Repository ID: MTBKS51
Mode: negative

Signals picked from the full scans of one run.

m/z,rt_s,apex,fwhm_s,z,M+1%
137.009,28,4.7e1,34,-,-
500.916,43,3.5e2,3,-,-
502.916,43,2.6e2,3,-,-
614.889,43,1.1e2,4,-,-
616.894,43,1.1e2,3,-,-
634.859,43,5.4e1,5,1,42
858.826,43,4.9e1,2,-,-
288.934,43,4.7e2,4,1,19
114.986,43,3.1e2,5,-,-
402.915,43,3.0e2,4,1,41
274.956,43,2.9e2,4,-,-
174.954,43,2.4e2,5,-,-
501.917,43,2.3e2,3,-,-
386.938,43,2.1e2,4,-,-
518.891,43,1.7e2,3,-,-
517.896,43,1.6e2,4,-,-
630.871,43,1.5e2,3,1,61
388.935,43,1.2e2,3,-,-
387.938,43,1.0e2,3,-,-
130.972,43,9.7e1,2,-,-
744.851,43,8.4e1,3,-,-
760.829,43,8.3e1,3,1,58
615.895,43,8.2e1,3,-,-
115.989,43,6.2e1,5,-,-
426.910,43,4.4e1,3,-,-
532.868,44,1.4e2,3,1,37
618.887,44,5.8e1,2,-,-
116.987,44,5.4e1,6,-,-
729.873,44,4.8e1,3,-,-
776.804,44,4.5e1,3,-,-
272.955,45,7.9e2,5,-,-
158.975,46,7.9e2,6,1,18
243.943,46,1.5e2,2,-,-
327.905,46,1.1e2,2,-,-
296.879,47,1.4e3,4,-,-
380.840,47,1.1e3,3,-,-
548.761,47,9.8e2,3,-,-
464.801,47,9.2e2,3,-,-
632.724,47,7.8e2,3,-,-
716.683,47,6.7e2,3,-,-
